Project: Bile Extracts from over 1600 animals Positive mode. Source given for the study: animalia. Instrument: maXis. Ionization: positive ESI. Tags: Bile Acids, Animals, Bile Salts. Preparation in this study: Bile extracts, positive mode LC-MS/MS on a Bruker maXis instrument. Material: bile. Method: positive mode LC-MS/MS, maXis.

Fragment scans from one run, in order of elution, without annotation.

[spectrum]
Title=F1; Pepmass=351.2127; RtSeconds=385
m/z        Intensität
=====================
95.085     2
125.095    1
159.120    1
209.118    6
223.132    3
261.098    1
277.097    6
310.277    2
349.233    21
351.213    100

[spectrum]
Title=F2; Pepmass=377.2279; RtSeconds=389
m/z        Intensität
=====================
177.134    2
192.158    2
219.144    2
235.182    2
250.167    2
317.258    4
345.252    12
346.255    2
375.244    6
377.227    100

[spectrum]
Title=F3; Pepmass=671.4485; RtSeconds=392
m/z        Intensität
=====================
329.207    4
344.217    17
345.222    5
347.218    100
348.220    20
349.230    14
350.236    2
351.247    9

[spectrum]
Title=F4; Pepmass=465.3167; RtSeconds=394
m/z        Intensität
=====================
98.984     8
155.013    9
294.314    100
295.313    18
312.325    26
349.231    34
368.352    9
392.295    7
463.297    20
465.316    63

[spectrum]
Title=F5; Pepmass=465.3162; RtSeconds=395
m/z        Intensität
=====================
98.981     9
155.017    11
215.178    15
294.314    100
295.321    25
312.322    22
349.235    48
463.262    14
463.305    25
465.317    59

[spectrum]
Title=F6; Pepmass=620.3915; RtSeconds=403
m/z        Intensität
=====================
250.154    61
282.179    50
418.271    58
436.277    31
477.987    33
540.005    100
558.020    35
588.365    96
589.367    36
620.392    76

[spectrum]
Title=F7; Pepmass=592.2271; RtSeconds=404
m/z        Intensität
=====================
109.104    14
209.115    100
267.126    23
285.132    17
349.233    19
389.228    18
527.370    15
571.361    18
589.362    79
590.365    61

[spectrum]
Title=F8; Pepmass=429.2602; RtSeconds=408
m/z        Intensität
=====================
119.081    6
135.119    4
149.136    9
161.132    7
191.139    4
193.126    6
263.202    5
344.975    8
385.259    10
429.258    100

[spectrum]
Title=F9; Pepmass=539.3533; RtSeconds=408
m/z        Intensität
=====================
181.083    13
184.070    14
209.116    53
295.150    100
296.159    12
365.228    37
366.192    8
366.234    8
367.235    11
537.344    26

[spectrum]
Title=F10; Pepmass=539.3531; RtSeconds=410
m/z        Intensität
=====================
104.106    6
181.082    9
209.116    32
295.150    100
296.154    13
349.235    5
365.228    23
367.247    7
537.333    17
539.353    8

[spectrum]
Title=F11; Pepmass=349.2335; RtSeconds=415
m/z        Intensität
=====================
107.063    8
162.086    8
171.126    12
184.063    11
191.146    9
219.136    18
264.264    14
347.176    7
347.210    19
349.235    100

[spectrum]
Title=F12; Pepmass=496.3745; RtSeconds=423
m/z        Intensität
=====================
98.987     100
109.104    34
155.009    35
173.023    30
179.145    23
201.152    33
208.068    23
355.350    25
356.234    35
493.358    24

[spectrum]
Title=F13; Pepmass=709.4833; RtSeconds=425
m/z        Intensität
=====================
184.073    11
209.115    25
295.149    100
296.154    16
365.265    64
366.268    13
367.248    13
464.283    19
707.472    11
709.489    9

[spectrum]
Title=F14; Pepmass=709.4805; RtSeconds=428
m/z        Intensität
=====================
184.071    21
209.115    23
211.169    11
293.136    11
295.150    100
296.157    16
365.231    22
367.240    10
464.286    19
707.461    17

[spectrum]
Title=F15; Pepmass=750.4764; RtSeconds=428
m/z        Intensität
=====================
184.077    11
331.222    25
335.260    14
390.224    8
422.252    31
442.268    26
443.275    28
548.356    25
549.349    8
750.480    100

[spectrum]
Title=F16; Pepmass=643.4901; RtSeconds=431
m/z        Intensität
=====================
331.223    32
332.225    7
333.238    100
334.242    21
335.249    3

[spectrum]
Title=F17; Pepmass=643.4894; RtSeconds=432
m/z        Intensität
=====================
331.223    12
332.226    3
333.238    100
334.241    21
335.246    3

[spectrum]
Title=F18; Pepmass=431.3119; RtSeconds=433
m/z        Intensität
=====================
107.082    4
110.103    4
120.083    6
161.135    4
175.153    4
189.169    4
344.978    4
429.257    4
429.288    3
431.312    100

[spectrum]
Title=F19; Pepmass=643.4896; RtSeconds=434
m/z        Intensität
=====================
307.225    3
331.223    12
332.226    3
333.238    100
334.241    21
335.245    3

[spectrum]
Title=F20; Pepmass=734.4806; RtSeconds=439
m/z        Intensität
=====================
184.074    8
343.230    3
365.227    7
392.238    29
393.246    5
532.359    4
731.405    4
731.461    5
732.461    11
734.482    100

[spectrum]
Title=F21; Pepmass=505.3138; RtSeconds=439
m/z        Intensität
=====================
195.061    21
195.101    28
197.079    20
305.135    100
322.239    19
405.222    22
472.311    33
473.330    26
502.322    24
503.338    34

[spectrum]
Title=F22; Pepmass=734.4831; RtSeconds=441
m/z        Intensität
=====================
184.072    15
209.116    7
307.227    7
365.229    11
392.238    36
393.241    9
532.364    16
731.467    14
732.458    15
734.481    100

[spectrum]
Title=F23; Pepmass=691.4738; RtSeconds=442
m/z        Intensität
=====================
209.113    27
277.142    19
289.141    18
291.160    19
295.151    25
347.218    19
365.227    16
688.447    15
689.459    50
691.476    100

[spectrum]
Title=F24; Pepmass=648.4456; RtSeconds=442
m/z        Intensität
=====================
306.201    33
307.210    13
333.237    45
334.244    18
335.251    14
365.230    23
366.231    9
446.333    6
646.435    7
648.446    100

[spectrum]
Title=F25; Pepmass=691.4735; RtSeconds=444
m/z        Intensität
=====================
209.115    21
265.139    12
289.144    14
295.150    26
347.213    16
349.233    19
365.229    15
688.439    17
689.463    55
691.475    100

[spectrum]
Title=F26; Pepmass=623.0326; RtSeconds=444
m/z        Intensität
=====================
331.958    13
393.973    23
413.975    14
415.969    15
455.994    27
475.997    25
477.989    36
540.007    100
558.021    34
623.032    93

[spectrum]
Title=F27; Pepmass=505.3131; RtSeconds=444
m/z        Intensität
=====================
197.072    23
322.237    30
331.219    30
333.230    21
335.255    63
364.329    100
365.328    40
418.995    31
419.998    20
503.329    57

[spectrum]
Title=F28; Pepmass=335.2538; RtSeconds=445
m/z        Intensität
=====================
109.103    7
143.080    9
149.023    10
151.114    9
179.148    8
189.132    7
313.204    9
331.208    18
333.235    41
335.257    100

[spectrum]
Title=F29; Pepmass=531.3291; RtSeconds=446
m/z        Intensität
=====================
225.109    41
239.090    15
322.234    13
329.209    57
330.211    15
331.222    8
333.238    9
473.301    25
529.315    58
531.327    100

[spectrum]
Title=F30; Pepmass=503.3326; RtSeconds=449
m/z        Intensität
=====================
201.162    8
225.105    13
331.223    30
412.284    12
440.274    49
441.277    15
472.303    52
473.309    13
501.317    12
503.333    100
